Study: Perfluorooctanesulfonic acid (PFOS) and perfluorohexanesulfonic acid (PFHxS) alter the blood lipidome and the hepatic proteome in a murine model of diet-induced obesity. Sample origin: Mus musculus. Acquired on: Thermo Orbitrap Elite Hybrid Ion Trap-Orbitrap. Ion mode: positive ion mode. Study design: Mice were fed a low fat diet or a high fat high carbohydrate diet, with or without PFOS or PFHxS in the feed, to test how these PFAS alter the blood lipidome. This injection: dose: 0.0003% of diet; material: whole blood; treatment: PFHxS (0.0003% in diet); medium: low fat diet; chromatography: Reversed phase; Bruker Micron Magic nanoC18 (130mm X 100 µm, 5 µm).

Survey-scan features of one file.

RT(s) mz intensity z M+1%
2831 373.103 6.7e4 - -
2836 445.120 7.3e6 1 44
2836 707.168 3.0e6 1 64
2836 667.175 1.4e6 1 53
2836 373.098 8.8e5 - -
2836 651.144 6.3e5 1 46
2836 374.097 1.0e5 1 8
2836 449.113 9.9e4 1 15
2836 685.185 6.8e4 1 55
2836 382.045 3.6e4 1 17
2836 375.095 3.5e4 - -
2836 413.058 3.2e4 1 35
2848 663.453 6.0e5 1 37
2848 764.572 1.9e5 1 46
2848 607.390 1.5e5 1 38
2848 551.327 6.1e4 1 35
2848 1007.239 5.1e4 - -
2848 369.086 3.1e4 1 19
2848 417.040 2.0e4 - -
2852 617.118 6.9e5 1 44
2856 615.139 4.5e5 1 41
2856 685.434 6.1e4 1 41
2868 557.151 5.5e4 - -
2872 611.185 2.3e6 - -
2872 612.182 1.6e6 1 31
2872 593.157 9.6e5 1 50
2877 537.535 2.2e5 1 31
2877 415.073 2.7e4 - -
2877 631.112 1.8e4 1 45
2881 543.135 2.9e4 1 42
2901 857.184 9.6e4 1 67
2934 650.177 3.4e4 1 50
2934 636.162 1.6e4 1 52
2947 558.152 2.2e4 - -
2951 639.627 3.9e4 - -
2955 352.340 9.1e5 - -
2955 595.136 3.4e5 1 43
2955 612.164 1.5e5 1 50
2955 505.088 8.6e4 1 36
2976 503.108 3.1e7 1 50
2976 355.070 2.7e7 1 35
2976 741.195 7.5e6 1 72
2976 415.037 6.5e6 1 36
2976 725.163 1.3e6 1 59
2976 373.098 1.1e6 1 4
2976 400.985 6.3e5 1 23
2976 507.101 6.0e5 1 19
2976 367.992 3.3e5 1 21
2976 475.003 3.1e5 1 35
2976 359.063 1.9e5 1 12
2976 369.122 1.4e5 1 20
2976 565.071 1.2e5 - -
2976 374.097 9.9e4 1 15
2976 389.112 8.4e4 1 19
2976 402.964 8.1e4 - -
2976 399.005 7.2e4 1 32
2976 419.031 6.9e4 1 20
2976 460.951 4.7e4 - -
2976 623.039 4.3e4 - -
2976 1023.238 4.0e4 - -
2976 551.018 3.8e4 - -
2976 929.265 3.6e4 - -
2976 534.969 2.9e4 1 42
2976 435.078 2.7e4 - -
2976 1262.323 2.4e4 1 71
2976 1335.342 2.2e4 - -
2976 428.739 2.0e4 - -
2976 397.117 1.9e4 - -
2980 520.139 1.2e6 - -
2980 359.070 3.3e4 - -
2980 713.090 2.2e4 - -
2980 427.924 2.1e4 - -
2980 504.593 1.7e4 - -
2995 489.092 3.6e4 - -
2995 625.037 1.6e4 - -
2999 403.963 2.1e4 - -
2999 401.021 1.7e4 - -
3003 637.091 1.5e5 1 45
3003 549.021 1.0e5 1 49
3003 727.142 6.5e4 1 69
3003 565.053 3.6e4 - -
3003 433.046 3.6e4 1 35
3003 950.196 2.5e4 1 80
3003 634.649 2.5e4 1 47
3003 404.961 1.8e4 - -
3003 684.202 1.8e4 - -
3006 889.232 1.1e7 1 88
3006 577.126 3.6e6 1 43
3006 359.028 3.2e6 1 20
3006 519.138 3.0e6 - -
3006 593.157 2.0e6 1 41
3006 489.056 1.3e6 1 28
3006 1037.268 1.1e6 1 94
3006 651.144 8.7e5 1 51
3006 1111.287 8.4e5 1 100
3006 873.201 8.2e5 1 77
3006 433.082 6.4e5 1 14
3006 521.135 5.9e5 1 23
3006 815.212 5.7e5 1 76
3006 563.074 4.3e5 1 41
